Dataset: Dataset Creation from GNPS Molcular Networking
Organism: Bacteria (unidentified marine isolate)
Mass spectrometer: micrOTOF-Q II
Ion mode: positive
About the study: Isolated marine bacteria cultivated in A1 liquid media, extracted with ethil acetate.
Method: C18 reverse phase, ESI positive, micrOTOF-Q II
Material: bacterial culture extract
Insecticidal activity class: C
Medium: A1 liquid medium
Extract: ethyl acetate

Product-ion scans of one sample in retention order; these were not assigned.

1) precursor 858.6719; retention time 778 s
398.112 2
398.339 100
399.340 100
400.346 18
401.354 2
767.933 2

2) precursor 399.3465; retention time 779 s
91.049 2
93.065 2
98.094 70
99.095 10
105.066 5
107.084 4
109.098 5
117.067 2
119.083 4
121.098 5
126.125 16
131.082 5
133.098 8
143.082 3
145.098 7
147.114 6
150.126 3
157.099 9
159.114 8
382.310 8
383.313 3
399.345 100

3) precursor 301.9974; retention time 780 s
152.980 2
255.991 100
256.989 22
257.985 11
283.986 7

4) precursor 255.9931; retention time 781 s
91.049 100
95.094 18
96.077 44
110.055 51
115.072 76
118.091 18
123.082 28
128.054 28
130.041 49
130.163 38
144.056 39
157.065 51
253.150 24

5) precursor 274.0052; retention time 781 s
91.048 59
95.063 55
96.002 71
105.072 51
106.068 43
109.005 68
109.072 43
117.058 83
118.052 45
120.050 100
121.006 82
121.996 45
124.026 61
129.055 54
136.017 79
136.997 43
146.075 46
153.970 65
245.082 63
255.988 55
272.103 57
272.197 80

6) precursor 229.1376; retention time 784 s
91.046 35
92.046 15
95.050 16
98.012 19
100.949 15
106.047 16
107.051 100
108.067 29
110.093 19
115.051 17
116.073 38
118.058 32
119.054 44
121.073 38
122.076 18
123.095 17
130.064 16
131.045 34
132.085 17
143.062 19
170.080 15
229.135 17

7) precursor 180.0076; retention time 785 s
91.051 7
95.006 91
95.076 10
95.907 7
96.008 22
97.071 19
110.040 10
111.983 90
112.070 16
112.135 10
112.984 34
116.060 11
121.073 38
121.873 9
129.996 100
131.004 18
132.071 10
152.094 22
161.102 19
178.098 19

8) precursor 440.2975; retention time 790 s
107.083 6
118.060 7
121.089 6
144.078 4
257.108 5
271.199 13
273.105 4
278.101 4
299.237 10
325.122 4
351.226 19
367.218 9
369.237 44
370.233 13
385.229 8
387.249 100
388.251 20
403.238 11
404.251 6
405.259 19
423.292 5
438.264 6

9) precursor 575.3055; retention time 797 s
109.061 92
117.061 47
132.081 63
261.096 100
273.104 56
277.096 50
283.126 46
289.086 83
309.201 47
320.162 49
323.206 51
325.194 51
352.205 43
358.153 49
363.169 47
395.286 85
397.309 61
415.327 55
428.149 63
527.140 44
557.310 42
572.377 52

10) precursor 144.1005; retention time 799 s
86.998 18
112.020 15
113.026 100
117.049 19

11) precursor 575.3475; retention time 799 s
105.063 3
130.065 3
261.094 7
265.099 2
275.117 2
277.086 3
285.141 2
297.133 2
309.111 3
320.135 3
325.082 2
325.191 3
349.110 3
372.120 3
395.305 3
403.018 2
410.188 3
413.289 4
557.364 3
558.182 3
573.215 7
575.342 100

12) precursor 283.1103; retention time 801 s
93.039 4
95.077 4
98.056 3
103.044 6
105.066 10
106.073 3
107.045 7
108.069 5
115.050 6
116.047 5
117.062 3
130.060 13
137.100 5
140.055 3
238.092 4
254.131 3
262.194 3
265.094 77
266.093 15
267.122 5
281.117 4
283.108 100

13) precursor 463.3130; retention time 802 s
107.066 27
130.064 44
299.088 33
300.055 27
307.113 27
311.102 62
312.098 56
313.190 29
329.104 100
330.095 23
335.241 41
336.239 28
392.260 83
410.278 24
411.260 24
427.297 58
428.279 48
445.313 28
446.221 24
447.141 28
461.102 30
461.250 63

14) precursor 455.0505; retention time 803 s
105.040 4
108.070 4
129.057 5
130.063 6
273.050 4
286.051 4
293.094 3
297.129 3
299.071 3
302.053 4
318.169 3
328.097 4
331.061 4
337.219 6
363.020 10
364.031 8
379.039 11
393.007 4
407.054 5
435.241 3
453.265 5
455.051 100

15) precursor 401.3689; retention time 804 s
98.092 100
99.095 10
105.069 4
107.083 3
109.101 3
126.126 7
399.341 29

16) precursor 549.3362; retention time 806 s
120.040 5
130.036 9
131.079 5
269.115 6
271.102 6
272.099 5
274.116 6
284.107 8
288.157 5
309.139 6
312.088 5
323.126 5
374.122 5
390.163 6
461.161 5
531.221 6
534.196 6
546.295 6
546.368 7
547.206 20
547.343 11
549.331 100

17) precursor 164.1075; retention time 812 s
52.632 12
88.018 34
96.079 29
105.077 100

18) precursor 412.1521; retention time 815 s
98.097 4
103.048 3
105.067 6
121.027 4
123.029 2
128.052 2
130.061 7
144.078 2
246.087 2
274.083 7
275.096 3
277.114 2
278.109 4
288.112 2
292.093 31
293.098 7
339.221 2
392.220 2
394.216 2
410.186 15
410.321 15
412.152 100

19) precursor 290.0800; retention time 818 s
92.044 1
103.053 1
107.081 1
109.055 1
111.078 1
117.071 1
118.064 1
125.064 1
130.055 1
131.085 1
133.047 1
139.075 1
256.107 1
261.067 2
262.084 18
263.092 4
264.091 1
268.185 1
273.107 2
274.096 2
288.122 4
290.079 100

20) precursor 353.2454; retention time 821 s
105.036 28
107.070 17
109.070 17
128.069 60
129.075 22
130.060 29
271.171 48
277.133 17
279.105 24
283.111 27
289.196 20
291.145 27
294.258 21
320.055 19
322.207 19
331.080 19
333.149 19
335.094 26
335.227 49
336.229 33
337.262 19
351.211 100

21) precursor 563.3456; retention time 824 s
105.058 17
121.026 17
130.063 19
158.056 100
159.060 29
259.096 14
266.176 22
274.097 17
285.092 14
311.198 16
321.123 15
323.183 53
335.215 21
336.238 28
352.262 26
370.273 63
371.280 29
372.278 16
406.285 15
433.136 15
560.378 56
561.370 61

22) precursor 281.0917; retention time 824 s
97.062 6
106.062 20
107.060 17
108.046 9
113.069 6
117.050 58
119.070 6
129.990 8
132.059 7
136.078 6
147.088 7
149.109 6
159.067 6
251.085 8
253.082 7
255.093 12
262.092 11
263.084 57
265.111 10
267.059 8
279.103 17
281.091 100

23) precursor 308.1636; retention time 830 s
91.047 7
99.023 4
102.038 4
103.048 4
109.059 5
116.042 5
117.061 7
119.076 9
123.055 4
125.034 6
130.063 13
138.994 5
143.074 13
250.129 5
263.089 12
267.129 7
278.086 4
283.094 4
289.100 6
290.181 5
306.135 9
308.163 100

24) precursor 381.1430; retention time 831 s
119.047 6
121.063 4
135.040 7
146.058 4
262.068 2
277.090 2
289.087 2
290.067 3
296.047 2
303.104 3
305.085 4
306.100 2
317.074 3
333.076 5
335.140 3
338.133 3
347.104 5
348.109 25
349.111 6
363.133 100
364.134 31
365.131 5

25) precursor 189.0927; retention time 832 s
94.051 21
102.010 34
103.052 32
104.048 100
105.051 47
114.094 36
117.040 32
118.024 40
128.049 36
130.055 39
131.062 58
139.042 42
145.070 34
146.052 28
147.063 26
171.099 33

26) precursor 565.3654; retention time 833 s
120.040 11
130.067 16
158.069 39
275.114 11
280.134 11
286.095 14
288.114 12
309.198 14
337.120 18
337.253 17
340.161 13
354.272 100
355.277 23
372.286 64
373.286 23
390.294 20
398.344 25
408.313 55
547.301 13
562.382 14
563.152 14
563.342 33

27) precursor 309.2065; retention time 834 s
95.013 43
96.038 41
97.060 53
99.006 41
103.048 100
107.082 75
115.076 52
119.084 81
121.067 55
123.125 43
131.065 46
250.121 40
257.182 46
268.060 45
271.199 45
275.121 75
284.130 44
290.088 51
290.164 52
291.085 74
292.124 92
307.120 63

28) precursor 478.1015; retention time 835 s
95.008 13
115.050 11
258.067 10
274.030 8
274.113 10
275.008 10
280.079 10
308.088 7
314.085 8
334.138 9
342.060 8
344.106 8
360.050 11
366.103 10
410.081 40
411.078 18
444.185 10
458.117 11
458.205 11
462.172 8
476.150 13
478.102 100

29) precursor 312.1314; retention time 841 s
91.046 4
105.064 6
108.076 5
109.054 4
115.057 4
117.061 5
119.074 9
132.086 4
140.044 27
141.052 10
157.103 4
167.054 8
167.209 4
185.081 6
266.128 100
267.132 19
268.113 7
294.147 7
295.093 10
296.152 6
310.098 12
312.130 84

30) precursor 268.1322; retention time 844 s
91.051 12
92.049 3
93.066 6
95.010 3
102.043 5
103.052 100
104.058 9
113.033 2
121.062 34
122.066 8
130.063 3
131.049 28
